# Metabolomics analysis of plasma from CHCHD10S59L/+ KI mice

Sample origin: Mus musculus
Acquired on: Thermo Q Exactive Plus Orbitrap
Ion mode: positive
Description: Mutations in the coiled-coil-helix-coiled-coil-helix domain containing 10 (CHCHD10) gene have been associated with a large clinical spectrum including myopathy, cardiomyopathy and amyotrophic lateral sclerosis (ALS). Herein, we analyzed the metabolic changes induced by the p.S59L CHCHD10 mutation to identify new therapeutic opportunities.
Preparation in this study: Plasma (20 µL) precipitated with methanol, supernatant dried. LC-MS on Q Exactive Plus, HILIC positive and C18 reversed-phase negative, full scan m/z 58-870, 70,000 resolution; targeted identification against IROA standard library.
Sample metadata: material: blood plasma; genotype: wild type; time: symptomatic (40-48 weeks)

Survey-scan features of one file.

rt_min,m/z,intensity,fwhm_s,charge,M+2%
5.86,128.071,7.8e5,1,-,-
5.87,166.087,8.9e5,3,-,-
5.88,327.117,2.3e6,13,-,-
5.88,226.862,8.3e5,5,-,-
5.89,302.197,1.2e6,9,-,-
5.89,128.071,6.7e5,2,-,-
5.90,211.069,3.3e6,2,-,-
5.90,420.886,3.3e6,3,-,-
5.90,80.949,2.6e6,5,-,-
5.90,488.874,2.3e6,10,-,-
5.90,218.920,2.1e6,8,-,-
5.90,352.898,2.1e6,4,-,-
5.90,202.069,1.8e6,15,-,-
5.90,556.861,1.8e6,4,-,-
5.90,166.087,1.6e6,2,-,-
5.90,624.849,1.6e6,5,-,-
5.90,692.837,1.4e6,14,-,-
5.90,320.154,9.7e5,7,-,-
5.90,422.883,9.5e5,4,-,-
5.90,82.946,8.1e5,14,-,-
5.90,799.833,7.5e5,2,-,-
5.90,490.871,6.5e5,4,-,-
5.90,354.896,6.4e5,6,-,-
5.90,731.846,6.0e5,1,-,-
5.90,558.859,5.8e5,3,-,-
5.90,626.847,5.2e5,4,-,-
5.90,765.839,6.7e5,2,1,-
5.91,128.071,7.0e5,2,-,-
5.91,158.985,8.6e5,5,-,-
5.92,365.126,7.8e5,3,-,-
5.93,760.825,1.1e6,8,-,-
5.94,227.042,9.1e5,5,-,-
5.94,828.813,5.7e5,8,-,-
5.94,91.000,5.5e5,5,-,-
5.94,148.097,3.3e6,8,-,-
5.95,120.081,3.3e6,4,-,-
5.96,128.071,5.6e5,3,-,-
5.97,203.053,1.1e6,28,-,-
5.98,226.862,1.1e6,5,-,-
5.98,90.954,5.8e5,3,-,-
6.00,347.029,5.4e5,7,-,-
6.01,90.968,1.0e6,5,-,-
6.01,226.988,2.4e6,2,-,-
6.01,90.987,1.4e6,6,-,-
6.01,227.042,1.1e6,5,-,-
6.01,158.986,9.8e5,4,-,-
6.01,296.944,5.7e5,4,-,-
6.02,128.071,6.6e5,2,-,-
6.03,199.991,7.9e5,27,-,-
6.03,91.000,6.2e5,3,-,-
6.05,230.064,3.3e6,2,-,-
6.05,694.835,5.2e5,10,-,-
6.05,135.003,3.2e6,26,-,-
6.05,226.862,1.1e6,4,-,-
6.05,90.954,6.2e5,2,-,-
6.08,91.000,6.8e5,5,-,-
6.09,132.004,2.3e6,27,-,-
6.09,91.981,2.5e6,25,-,-
6.09,364.932,2.3e6,28,-,-
6.12,160.969,1.6e6,25,-,-
6.12,90.968,1.6e6,6,-,-
6.12,158.944,1.2e6,5,-,-
6.12,226.862,1.0e6,5,-,-
6.12,90.954,6.4e5,2,-,-
6.14,365.106,3.1e6,4,1,-
6.14,181.009,1.1e6,5,-,-
6.14,379.122,6.0e5,3,-,-
6.14,316.984,5.8e5,6,-,-
6.14,90.955,5.4e5,2,-,-
6.15,90.986,1.1e6,6,-,-
6.15,432.919,3.6e6,27,-,-
6.15,703.367,1.3e6,13,-,-
6.15,310.057,1.1e6,4,-,-
6.16,332.040,3.1e6,3,1,-
6.16,211.069,3.0e6,10,-,-
6.16,310.020,1.5e6,2,-,-
6.16,239.014,1.0e6,3,-,-
6.16,141.066,5.1e5,4,-,-
6.16,536.002,5.1e5,4,-,-
6.16,400.027,1.5e6,3,-,-
6.16,227.042,1.0e6,5,-,-
6.16,468.015,8.1e5,3,-,-
6.16,374.990,6.9e5,3,-,-
6.16,288.038,6.4e5,2,-,-
6.16,91.000,6.0e5,5,-,-
6.16,474.941,5.1e5,5,-,-
6.16,270.978,1.9e6,28,-,-
6.16,158.943,8.7e5,2,-,-
6.17,771.356,2.8e6,18,-,-
6.17,378.008,9.1e5,3,-,-
6.17,170.079,3.3e6,22,-,-
6.17,805.350,3.0e6,22,-,-
6.17,636.883,2.4e6,25,1,-
6.17,156.063,1.1e6,20,-,-
6.18,668.872,2.6e6,10,-,-
6.18,92.982,9.9e5,26,-,-
6.18,184.058,1.0e6,14,-,-
6.20,839.344,1.3e6,18,-,-
6.20,295.943,1.1e6,27,-,-
6.20,772.859,1.9e6,24,1,-
